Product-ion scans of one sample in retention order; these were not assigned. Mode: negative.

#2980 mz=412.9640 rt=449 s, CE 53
"mass","height"
"76.9940","9"
"79.9577","14"
"106.0776","10"
"117.0367","11"
"132.0227","12"
"214.7560","12"
"253.0508","100"
"253.0890","24"
"333.0053","30"
"333.0431","15"

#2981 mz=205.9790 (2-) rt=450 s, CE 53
"mass","height"
"71.5135","7"
"73.0299","7"
"79.9577","100"
"81.9537","31"
"87.0096","20"
"91.0197","7"
"131.6389","6"
"162.9792","6"
"166.5023","7"
"179.0052","8"
"195.0456","15"
"196.0501","9"
"223.0409","15"
"252.0423","23"
"253.0454","10"
"256.3793","7"
"274.1324","6"

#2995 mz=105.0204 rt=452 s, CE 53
"mass","height"
"59.0136","18"
"72.9604","9"
"72.9932","44"
"75.0089","28"
"105.0204","100"

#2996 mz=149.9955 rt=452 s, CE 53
"mass","height"
"58.8362","41"
"68.1057","43"
"71.4333","40"
"83.5396","42"
"106.0056","72"
"131.7868","43"
"149.9955","100"

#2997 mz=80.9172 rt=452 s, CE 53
"mass","height"
"80.9173","100"

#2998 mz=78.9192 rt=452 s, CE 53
"mass","height"
"78.9192","100"

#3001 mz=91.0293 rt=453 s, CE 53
"mass","height"
"53.8192","15"
"73.3624","16"
"86.9080","16"
"91.0293","100"

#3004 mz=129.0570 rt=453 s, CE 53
"mass","height"
"69.0344","79"
"84.9435","100"
"86.0758","86"
"101.0047","94"

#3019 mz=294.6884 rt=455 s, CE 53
"mass","height"
"78.9192","100"
"80.9173","53"
"294.6884","37"

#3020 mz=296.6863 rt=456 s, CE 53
"mass","height"
"78.9192","46"
"80.9172","100"
"296.6864","34"

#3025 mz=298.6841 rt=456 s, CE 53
"mass","height"
"78.9192","3"
"80.9172","100"
"91.9752","3"
"298.6844","24"

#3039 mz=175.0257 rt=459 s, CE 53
"mass","height"
"66.9676","12"
"69.0343","13"
"75.1034","12"
"87.0091","100"
"91.9731","20"
"95.1140","16"

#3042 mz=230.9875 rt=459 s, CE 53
"mass","height"
"78.9192","100"
"106.1017","9"
"117.0978","11"
"122.1286","10"
"145.9319","13"
"151.0412","14"

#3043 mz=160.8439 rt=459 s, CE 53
"mass","height"
"78.9193","100"
"80.9173","97"
"91.9748","7"
"101.9017","8"
"160.8447","13"

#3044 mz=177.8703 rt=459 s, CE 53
"mass","height"
"51.1582","9"
"51.4855","9"
"58.8160","10"
"60.8269","12"
"78.9191","97"
"80.9171","100"

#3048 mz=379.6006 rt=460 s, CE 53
"mass","height"
"66.0006","9"
"80.9172","100"
"91.9732","17"
"144.9575","8"
"277.9827","9"
"287.7495","8"
"298.6850","25"

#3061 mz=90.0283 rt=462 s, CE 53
"mass","height"
"51.8042","2"
"56.6794","2"
"71.4006","2"
"78.0313","3"
"79.2141","3"
"81.7547","2"
"82.9596","2"
"84.7215","3"
"86.4236","2"
"90.0284","100"

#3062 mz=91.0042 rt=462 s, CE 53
"mass","height"
"79.9970","100"

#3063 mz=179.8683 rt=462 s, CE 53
"mass","height"
"79.9577","6"
"80.9171","100"
"115.4827","4"
"136.2654","5"

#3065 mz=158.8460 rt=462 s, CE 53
"mass","height"
"54.2870","2"
"55.7977","2"
"60.1674","2"
"60.6397","2"
"64.2776","3"
"64.4470","3"
"77.7178","2"
"78.6881","2"
"78.9192","100"
"102.1477","3"
"116.7968","2"
"131.2159","2"
"150.1674","3"
"158.8461","5"

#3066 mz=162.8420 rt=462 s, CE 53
"mass","height"
"80.9172","100"
"91.9756","4"
"130.9083","3"
"162.8421","6"

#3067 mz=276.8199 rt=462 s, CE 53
"mass","height"
"57.0236","21"
"78.9193","62"
"80.9170","100"
"91.9727","32"

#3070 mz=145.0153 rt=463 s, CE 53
"mass","height"
"54.4669","86"
"67.3802","90"
"69.5312","73"
"71.8827","88"
"110.8593","86"
"114.6063","100"

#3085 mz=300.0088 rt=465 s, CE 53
"mass","height"
"51.3687","4"
"52.5907","5"
"78.9192","100"
"80.9173","22"
"85.4765","6"
"90.6053","6"
"91.9772","8"
"106.6804","7"
"123.6459","7"
"214.6077","7"

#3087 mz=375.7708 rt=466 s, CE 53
"mass","height"
"294.6546","3"
"294.6888","100"
"296.6866","93"
"296.7209","3"

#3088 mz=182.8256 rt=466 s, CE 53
"mass","height"
"78.9192","90"
"80.9172","100"
"148.9254","4"
"182.8257","43"

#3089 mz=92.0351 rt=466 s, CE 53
"mass","height"
"54.9689","9"
"84.0026","12"
"92.0353","100"

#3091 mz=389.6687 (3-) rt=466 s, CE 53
"mass","height"
"80.9172","58"
"85.9266","9"
"91.9742","13"
"102.6522","10"
"228.8266","55"
"230.8240","12"
"246.8369","100"
"248.8350","39"
"307.7451","34"
"309.7429","55"
"310.7504","17"
"349.5864","10"
"389.6692","38"

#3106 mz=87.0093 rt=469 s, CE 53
"mass","height"
"54.1065","14"
"70.0127","15"
"72.8739","15"
"75.2022","15"
"87.0095","100"

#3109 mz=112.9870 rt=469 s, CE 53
"mass","height"
"54.6777","12"
"61.8716","10"
"63.2360","10"
"68.9957","100"
"79.3287","10"
"91.9764","30"
"97.4103","12"

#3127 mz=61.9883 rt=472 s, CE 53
"mass","height"
"61.9882","100"

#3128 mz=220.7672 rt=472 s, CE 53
"mass","height"
"78.9193","100"
"91.9744","20"
"122.4016","8"
"188.6238","9"
"220.7675","72"

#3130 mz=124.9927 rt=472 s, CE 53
"mass","height"
"79.9577","100"
"94.9817","22"
"106.9822","6"
"124.9927","54"

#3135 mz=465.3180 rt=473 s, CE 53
"mass","height"
"78.9594","100"
"91.9761","2"
"140.0130","7"
"268.2717","5"
"465.3174","33"

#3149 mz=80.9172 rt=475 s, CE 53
"mass","height"
"55.2634","1"
"80.9173","100"

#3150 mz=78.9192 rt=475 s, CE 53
"mass","height"
"50.3775","2"
"51.2331","1"
"54.1347","1"
"55.9712","1"
"61.9014","1"
"62.2925","1"
"65.8207","1"
"69.8007","1"
"78.9193","100"

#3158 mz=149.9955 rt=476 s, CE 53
"mass","height"
"68.5179","36"
"106.0060","62"
"149.9955","100"

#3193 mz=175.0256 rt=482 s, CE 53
"mass","height"
"50.8676","8"
"59.2196","9"
"87.0095","100"
"94.4725","9"
"112.8341","10"
"134.6388","9"
"172.0092","9"

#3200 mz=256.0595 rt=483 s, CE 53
"mass","height"
"64.9327","47"
"91.9714","53"
"91.9762","100"
"97.0455","43"
"256.0606","56"

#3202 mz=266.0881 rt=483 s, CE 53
"mass","height"
"91.9726","100"
"154.8414","79"
"197.1457","74"
"221.1221","72"
"230.1924","75"

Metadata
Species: Rattus norvegicus
Acquired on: Thermo Q Exactive Orbitrap
Time: 3 weeks treatment
Health: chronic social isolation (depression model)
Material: serum
Treatment: vehicle (saline)
Sample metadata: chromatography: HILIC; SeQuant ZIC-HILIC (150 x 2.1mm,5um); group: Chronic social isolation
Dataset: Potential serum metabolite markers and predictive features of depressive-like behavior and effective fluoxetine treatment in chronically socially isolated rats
